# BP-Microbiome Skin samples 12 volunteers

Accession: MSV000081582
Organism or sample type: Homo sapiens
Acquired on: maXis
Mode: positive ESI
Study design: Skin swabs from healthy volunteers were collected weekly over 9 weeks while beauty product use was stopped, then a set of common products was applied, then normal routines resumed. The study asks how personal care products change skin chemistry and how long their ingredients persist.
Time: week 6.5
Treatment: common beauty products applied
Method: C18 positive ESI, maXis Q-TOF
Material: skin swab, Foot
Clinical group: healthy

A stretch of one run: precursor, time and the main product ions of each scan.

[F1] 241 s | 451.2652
**++++ [>70%]** 449.246	451.271
**+++ [30-70%]** 97.101	162.061	169.103	183.101	188.881	227.127	307.096	327.198	330.161	369.166	390.209	435.297

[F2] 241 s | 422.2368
**++++ [>70%]** 245.136	385.221
**+++ [30-70%]** 143.070	170.121	171.105	184.114	217.104	227.128	243.116	243.159	245.088	386.218	387.200	402.769

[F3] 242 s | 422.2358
**++++ [>70%]** 217.150	386.225	387.202
**+++ [30-70%]** 107.091	111.058	123.080	199.094	203.128	225.112	228.147	229.139	243.123	360.195	385.220

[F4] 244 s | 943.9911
**++++ [>70%]** 163.075	225.151	263.074	325.119	330.088	394.801	418.163	450.272	510.914	538.461	607.203	701.131	749.970	821.991

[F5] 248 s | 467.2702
**++++ [>70%]** 467.277
**+++ [30-70%]** 99.046	121.042	139.062	139.071	175.114	193.129	211.136	261.169	293.215	410.074	413.249	419.288	450.305

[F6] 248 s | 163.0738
**++++ [>70%]** 163.073
**+++ [30-70%]** 105.039
**++ [10-30%]** 83.082

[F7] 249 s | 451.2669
**++++ [>70%]** 451.263
**+++ [30-70%]** 129.053	159.104	171.105	197.099	211.139	231.172	236.815	239.146	295.174	320.185	417.261	429.040	449.246

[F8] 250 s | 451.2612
**++++ [>70%]** 431.264	449.263	451.266
**+++ [30-70%]** 124.123	143.108	169.165	209.081	227.133	261.180	277.814	279.171	319.055	321.171	393.219

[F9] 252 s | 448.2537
**++++ [>70%]** 227.129
**+++ [30-70%]** 175.049	393.258	413.219
**++ [10-30%]** 121.033	123.083	133.063	167.113	206.111	209.084	227.073	243.118	291.147	411.271

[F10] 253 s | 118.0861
**++++ [>70%]** 118.087
**++ [10-30%]** 99.868

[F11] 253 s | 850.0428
**++++ [>70%]** 808.005	850.033
**+++ [30-70%]** 165.051	207.085	209.090	211.104	275.202	276.976	462.323	564.787	709.160	758.645	809.014	845.380

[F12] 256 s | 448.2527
**++++ [>70%]** 125.031	189.159	209.119	227.126	243.122	393.254	411.227
**+++ [30-70%]** 124.106	218.108	230.097	299.197	315.090	385.367	428.213

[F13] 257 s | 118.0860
**++++ [>70%]** 118.087
**++ [10-30%]** 100.025

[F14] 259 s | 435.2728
**++++ [>70%]** 435.269
**+++ [30-70%]** 123.045	139.054	151.037	164.052	195.097	208.837	230.103	231.120	347.226	369.135	373.725	401.987	433.254

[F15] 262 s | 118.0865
**++++ [>70%]** 118.086
**++ [10-30%]** 103.980

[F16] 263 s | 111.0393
**++++ [>70%]** 79.019	87.003	88.022	96.010	97.027
**++ [10-30%]** 99.904

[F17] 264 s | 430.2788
**++++ [>70%]** 227.127
**+++ [30-70%]** 245.137	397.220	415.231
**++ [10-30%]** 97.097	125.097	171.101	175.114	189.112	205.119	217.081	227.823	377.224	395.251

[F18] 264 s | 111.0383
**++++ [>70%]** 99.012
**+++ [30-70%]** 79.014	88.024

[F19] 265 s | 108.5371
**++++ [>70%]** 98.512
**+++ [30-70%]** 87.007	96.007	97.516
**++ [10-30%]** 99.111
**+ [<10%]** 101.290

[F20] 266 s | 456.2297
**++++ [>70%]** 239.124
**+++ [30-70%]** 125.071	207.134	209.159	211.092	242.125	246.138	262.105	329.024	353.979	383.173	419.223	423.234	456.233

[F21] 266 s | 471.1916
**++++ [>70%]** 471.194
**+++ [30-70%]** 101.070	128.119	141.099	164.082	184.122	195.136	293.176	357.131	367.186	419.227	437.280	439.267	451.244

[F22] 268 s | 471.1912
**++++ [>70%]** 471.185
**+++ [30-70%]** 135.077	191.067	227.058	263.078	319.108	430.887	451.150
**++ [10-30%]** 167.067	169.090	287.081	323.155	376.119	388.264

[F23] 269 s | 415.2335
**++++ [>70%]** 415.235
**+++ [30-70%]** 99.057	125.095	151.076	225.121	356.966
**++ [10-30%]** 99.042	119.086	181.134	201.110	227.128	231.141	318.164	397.270

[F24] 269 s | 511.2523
**++++ [>70%]** 511.256
**+++ [30-70%]** 185.178
**++ [10-30%]** 137.059	173.058	223.065	254.073	287.236	293.166	368.990	395.165	413.172	429.193	441.204	455.259

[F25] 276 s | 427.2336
**++++ [>70%]** 99.046	427.229
**+++ [30-70%]** 91.053	107.089	111.041	131.084	209.116	209.159	215.053	315.213	347.174	359.245	384.146	425.264

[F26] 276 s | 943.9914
**++++ [>70%]** 943.990
**+++ [30-70%]** 215.088	635.869
**++ [10-30%]** 153.096	305.127	357.120	450.905	467.144	489.160	502.252	543.339	609.245	615.246	657.954

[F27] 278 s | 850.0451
**++++ [>70%]** 808.008
**+++ [30-70%]** 140.066	155.982	239.029	328.970	369.139	434.079	465.290	556.170	658.296	775.482
**++ [10-30%]** 183.063	210.080	671.407

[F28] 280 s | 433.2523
**++++ [>70%]** 139.113	149.025	165.089	211.133	227.127	227.172	229.143	245.132	259.152	305.009	346.153	372.324	399.236	399.269

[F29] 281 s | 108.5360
**++++ [>70%]** 98.513
**++ [10-30%]** 90.948

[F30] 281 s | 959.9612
**++++ [>70%]** 959.963
**+++ [30-70%]** 162.066	177.051	196.070	261.191	457.055	607.215	627.003	649.045	692.128	735.942	745.958	805.111	828.198

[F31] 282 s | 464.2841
**++++ [>70%]** 166.095	227.130	297.127	429.277	430.253
**+++ [30-70%]** 108.091	140.116	145.063	149.063	204.135	245.135	353.112	372.808	431.267

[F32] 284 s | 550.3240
**++++ [>70%]** 121.101	163.078	302.950	341.215	356.894	391.231	533.284	548.362
**+++ [30-70%]** 201.054	339.176	367.194	377.200	423.164	520.834

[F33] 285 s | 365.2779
**++++ [>70%]** 365.276
**++ [10-30%]** 105.037	126.055	136.114	199.150	240.235	268.988	307.274	309.134	363.311
**+ [<10%]** 184.071	262.212	263.226	308.283

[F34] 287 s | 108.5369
**++++ [>70%]** 98.513
**+++ [30-70%]** 97.028	98.467	98.629
**++ [10-30%]** 99.777

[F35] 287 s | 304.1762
**++++ [>70%]** 113.059
**+++ [30-70%]** 90.977	112.121	193.162	211.171	241.896	271.171	271.194
**++ [10-30%]** 197.060	245.032

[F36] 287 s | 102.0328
**++++ [>70%]** 79.020
**+++ [30-70%]** 88.020
**++ [10-30%]** 97.024

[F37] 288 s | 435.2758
**++++ [>70%]** 435.278
**+++ [30-70%]** 227.127	230.151	261.220	282.111	294.212	301.109	304.083	335.186	341.182	350.941	403.136	404.922	418.255

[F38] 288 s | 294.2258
**++++ [>70%]** 171.138
**+++ [30-70%]** 105.066	149.130	151.113	163.022	174.111	175.138	187.142	209.127	211.090	237.051	237.115	275.199	276.113

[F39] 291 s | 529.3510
**++++ [>70%]** 527.309	529.353
**+++ [30-70%]** 155.105	163.146	168.107	169.098	176.108	191.073	221.160	386.167	399.667	476.308	492.071	493.284

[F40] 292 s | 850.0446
**++++ [>70%]** 808.000
**+++ [30-70%]** 174.129	237.103	248.004	348.198	357.195	409.202	415.232	527.292	543.983	653.642	691.213	738.219	827.786

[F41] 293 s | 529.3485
**++++ [>70%]** 529.352
**++ [10-30%]** 125.095	150.056	176.974	209.113	279.164	303.168	333.166	345.196	367.205	459.325	471.126	498.495	527.766

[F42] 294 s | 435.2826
**++++ [>70%]** 435.284
**+++ [30-70%]** 139.051
**++ [10-30%]** 121.042	137.094	155.125	263.829	267.156	399.015	412.215	417.276
**+ [<10%]** 154.017	181.129	184.081	273.171

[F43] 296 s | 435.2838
**++++ [>70%]** 435.283
**++ [10-30%]** 116.096	121.040	135.081	139.048	191.111	227.148	279.237	280.857	281.137	293.169	321.673	394.178	398.218

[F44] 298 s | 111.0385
**++++ [>70%]** 88.022	99.012	100.033	109.044
**+++ [30-70%]** 87.925	88.106
**++ [10-30%]** 101.082

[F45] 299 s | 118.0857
**++++ [>70%]** 118.086
**++ [10-30%]** 97.510

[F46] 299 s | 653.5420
**++++ [>70%]** 338.265
**+++ [30-70%]** 187.106	293.101	338.323	339.266	551.203
**++ [10-30%]** 185.097	271.203	285.977	336.676	337.240	495.189	529.224	594.003

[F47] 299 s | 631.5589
**++++ [>70%]** 280.261	316.285
**+++ [30-70%]** 224.990	225.169	242.150	338.261	413.766	559.438
**++ [10-30%]** 207.136	213.108	214.220	299.287	407.245	599.344

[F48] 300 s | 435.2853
**++++ [>70%]** 435.287
**+++ [30-70%]** 139.052
**++ [10-30%]** 77.054	135.079	138.179	173.137	230.082	283.766	378.935	380.217	400.272	415.284	417.289	433.260

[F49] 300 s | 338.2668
**++++ [>70%]** 338.270
**+++ [30-70%]** 148.076	308.679
**++ [10-30%]** 93.067	173.069	185.129	209.936	239.232	263.126	277.118	283.964	298.102	320.178	336.166

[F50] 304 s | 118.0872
**++++ [>70%]** 118.086
**++ [10-30%]** 100.079

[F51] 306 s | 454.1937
**++++ [>70%]** 298.174	359.773	404.154	417.304	454.196
**+++ [30-70%]** 101.058	135.074	227.139	233.116	279.194	293.711	368.857	415.912	421.257

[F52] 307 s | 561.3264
**++++ [>70%]** 111.081	213.114	387.241	525.306
**+++ [30-70%]** 85.025	172.113	189.106	215.126	230.157	356.214	370.213	401.221	508.334	543.315

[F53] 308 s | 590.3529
**++++ [>70%]** 369.223	555.310	573.335
**+++ [30-70%]** 171.102	210.158	227.127	293.207	320.185	353.208	389.208	413.218	429.246	474.200	548.285

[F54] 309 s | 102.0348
**++++ [>70%]** 79.020	88.024	90.527	99.530

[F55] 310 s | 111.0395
**++++ [>70%]** 87.002	88.022	97.026	99.011	111.043

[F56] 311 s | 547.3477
**++++ [>70%]** 227.133	359.241	388.247	529.337	547.352
**+++ [30-70%]** 122.072	125.098	245.138	341.104	387.234	511.322	526.475	527.333	545.329

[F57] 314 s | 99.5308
**++++ [>70%]** 88.025
**+++ [30-70%]** 97.030

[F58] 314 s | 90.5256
**++++ [>70%]** 88.021

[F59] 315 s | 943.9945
**++++ [>70%]** 943.988
**+++ [30-70%]** 83.046	175.043	331.147	344.797	485.290	695.710	850.219	858.575	876.021
**++ [10-30%]** 553.305	696.376	783.001	889.541

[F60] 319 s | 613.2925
**++++ [>70%]** 101.060	139.073	140.069	158.175	165.082	191.109	227.142	253.085	255.059	289.160	450.977	480.764	599.325
**+++ [30-70%]** 611.324

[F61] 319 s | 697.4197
**++++ [>70%]** 697.426
**+++ [30-70%]** 191.106	197.080	223.142	473.322	509.313
**++ [10-30%]** 157.129	161.020	171.102	421.240	449.302	453.213	454.225	651.403

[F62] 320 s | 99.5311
**++++ [>70%]** 90.527
**+++ [30-70%]** 81.540	88.020	99.529
**++ [10-30%]** 92.091

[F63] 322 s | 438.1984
**++++ [>70%]** 438.199
**++ [10-30%]** 101.058	179.973	235.154	275.147	303.120	363.194	416.184
**+ [<10%]** 82.027	204.147	308.900	368.876	390.245	435.293

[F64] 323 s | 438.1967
**++++ [>70%]** 438.201
**+++ [30-70%]** 151.078	181.089	186.118	207.106	228.126	235.176	248.260	252.918	303.172	338.304	356.249	400.940	421.322

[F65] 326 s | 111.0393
**++++ [>70%]** 96.009	99.008	102.032	105.013
**+++ [30-70%]** 79.014	99.036

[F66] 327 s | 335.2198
**++++ [>70%]** 188.062	335.223
**+++ [30-70%]** 147.117	163.078	176.074	217.167	226.741	250.181	255.247	280.235	291.158	297.015
**++ [10-30%]** 215.065	222.072

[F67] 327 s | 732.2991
**++++ [>70%]** 177.053
**+++ [30-70%]** 521.215
**++ [10-30%]** 77.928	165.090	178.055	180.103	278.155	325.145	339.205	345.129	349.167	416.245	438.310	607.211

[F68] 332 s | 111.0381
**++++ [>70%]** 88.020	96.007	97.028	99.014	100.008	100.037	105.015

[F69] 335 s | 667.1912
**++++ [>70%]** 353.079
**++ [10-30%]** 120.955	141.085	149.060	277.218	323.201	354.085
**+ [<10%]** 211.110	337.096	350.200	369.984	475.318	513.240	664.487

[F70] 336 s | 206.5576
**++++ [>70%]** 105.034
**+++ [30-70%]** 195.053
**++ [10-30%]** 160.994	179.004	179.999	197.016	204.053
**+ [<10%]** 189.152	195.767	197.130

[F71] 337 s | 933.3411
**++++ [>70%]** 619.220
**+++ [30-70%]** 620.221	621.227
**++ [10-30%]** 160.993	290.921	334.292	337.110	441.270	453.256	469.043	611.266	619.415	665.323	933.331

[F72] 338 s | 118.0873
**++++ [>70%]** 118.087
**+++ [30-70%]** 96.518

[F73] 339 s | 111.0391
**++++ [>70%]** 79.020	88.025	106.032	109.033
**+++ [30-70%]** 87.004	99.014	108.019
**++ [10-30%]** 96.018

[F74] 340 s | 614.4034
**++++ [>70%]** 282.277
**+++ [30-70%]** 125.031	151.113	208.140	212.206	227.130	252.273	265.139	301.302	387.237	454.225	581.331	595.333	600.932

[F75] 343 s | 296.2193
**++++ [>70%]** 107.045	109.017	111.075	135.079	147.112	149.060	167.070	223.130	251.198
**+++ [30-70%]** 259.104

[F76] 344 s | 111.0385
**++++ [>70%]** 84.900	88.022	99.012
**+++ [30-70%]** 87.005	97.026	100.025
**++ [10-30%]** 103.072	111.035

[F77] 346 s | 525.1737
**++++ [>70%]** 525.172
**+++ [30-70%]** 367.167	523.291
**++ [10-30%]** 113.062	123.043	148.122	187.150	189.099	227.127	233.055	275.014	321.142	471.403	507.305

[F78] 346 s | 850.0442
**++++ [>70%]** 807.992
**+++ [30-70%]** 171.121	213.110	213.967	225.074	281.224	282.105	361.234	427.128	511.328	538.295	577.639	659.352	801.421

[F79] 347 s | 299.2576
**++++ [>70%]** 82.068	97.095	156.112	158.959	176.036	179.181	194.166	235.166	258.024	281.265	282.278	283.204	283.291
**+++ [30-70%]** 165.133

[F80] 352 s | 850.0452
**++++ [>70%]** 808.002
**+++ [30-70%]** 235.972	246.934	297.693	307.176	373.203	397.318	527.283	755.343	757.710	803.567	808.053	809.014	831.472

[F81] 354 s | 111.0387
**++++ [>70%]** 99.012
**+++ [30-70%]** 88.022	97.030
**++ [10-30%]** 86.999
**+ [<10%]** 100.009

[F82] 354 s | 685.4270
**++++ [>70%]** 685.429
**+++ [30-70%]** 125.098	133.099	139.117	177.080	207.111	208.099	211.139	227.106	401.286	413.269	545.830	606.799	632.435

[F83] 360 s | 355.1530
**++++ [>70%]** 355.155
**++ [10-30%]** 86.075	97.067	151.120	213.137	213.180	214.142	228.150	271.246	291.202	297.224	321.263	331.190	339.253

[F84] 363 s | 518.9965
**++++ [>70%]** 185.075	227.133	301.223	333.206	348.966	349.204	357.252	387.180	403.208	409.930	490.142	516.493
**+++ [30-70%]** 141.068	481.357

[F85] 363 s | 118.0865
**++++ [>70%]** 118.088
**++ [10-30%]** 113.256

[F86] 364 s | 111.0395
**++++ [>70%]** 98.516
**+++ [30-70%]** 97.032	108.536

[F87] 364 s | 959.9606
**++++ [>70%]** 140.074	161.021	203.137	218.925	224.135	264.166	345.994	537.272	576.432	651.474	794.313	917.615	928.135	957.451

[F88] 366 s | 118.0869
**++++ [>70%]** 118.087

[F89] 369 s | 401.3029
**++++ [>70%]** 399.180
**+++ [30-70%]** 131.086	163.078	226.977	296.295	314.162
**++ [10-30%]** 139.073	149.130	163.111	173.113	297.292	341.207	353.866	385.218

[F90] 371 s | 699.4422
**++++ [>70%]** 699.448
**++ [10-30%]** 109.027	109.062	353.152	367.194	374.240	385.242	393.148	413.217	495.313	639.368	641.360	644.465	681.431

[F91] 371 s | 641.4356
**++++ [>70%]** 137.132	241.154	563.319	623.434	624.417	641.440
**+++ [30-70%]** 105.072	229.172	253.130	282.185	482.998	579.407	605.420	606.423
